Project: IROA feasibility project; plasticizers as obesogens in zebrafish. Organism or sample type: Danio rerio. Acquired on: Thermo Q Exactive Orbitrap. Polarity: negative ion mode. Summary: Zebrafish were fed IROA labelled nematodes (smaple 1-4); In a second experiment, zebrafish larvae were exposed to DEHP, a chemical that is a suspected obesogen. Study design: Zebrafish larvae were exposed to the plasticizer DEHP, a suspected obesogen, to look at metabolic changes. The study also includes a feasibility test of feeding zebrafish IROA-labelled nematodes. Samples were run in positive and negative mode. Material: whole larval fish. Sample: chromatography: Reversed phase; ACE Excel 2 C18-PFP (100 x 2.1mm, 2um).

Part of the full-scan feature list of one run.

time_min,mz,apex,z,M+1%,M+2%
17.02,175.062,1.3e5,-,-,-
17.02,126.031,6.8e4,-,-,-
17.02,177.042,6.1e4,-,-,-
17.02,166.016,5.3e4,-,-,-
17.02,173.083,4.6e4,-,-,-
17.02,151.063,4.5e4,-,-,-
17.02,152.046,4.1e4,-,-,-
17.02,94.012,2.9e4,-,-,-
17.02,183.031,2.3e4,-,-,-
17.02,212.069,2.2e4,-,-,-
17.02,93.020,1.2e5,-,-,-
17.02,80.025,1.2e5,-,-,-
17.02,185.058,1.1e5,-,-,-
17.02,174.079,1.1e5,-,-,-
17.02,150.055,9.5e4,-,-,-
17.02,186.042,9.3e4,-,-,-
17.02,176.057,8.9e4,-,-,-
17.02,185.071,6.9e4,-,-,-
17.02,173.058,6.6e4,-,-,-
17.02,151.026,5.5e4,-,-,-
17.02,224.069,5.4e4,-,-,-
17.02,140.046,5.4e4,-,-,-
17.02,198.066,5.2e4,-,-,-
17.02,179.057,5.2e4,-,-,-
17.02,140.013,5.1e4,-,-,-
17.02,180.032,5.0e4,-,-,-
17.02,187.074,4.8e4,-,-,-
17.02,215.068,3.6e4,-,-,-
17.02,185.034,3.5e4,-,-,-
17.02,189.065,3.2e4,-,-,-
17.02,164.058,3.0e4,-,-,-
17.02,179.036,2.8e4,-,-,-
17.02,100.023,2.6e4,-,-,-
17.02,192.032,2.5e4,-,-,-
17.02,201.090,2.2e4,-,-,-
17.02,148.039,1.3e5,-,-,-
17.02,199.073,1.3e5,-,-,-
17.02,135.068,1.1e5,-,-,-
17.02,123.044,1.1e5,-,-,-
17.02,209.058,1.0e5,-,-,-
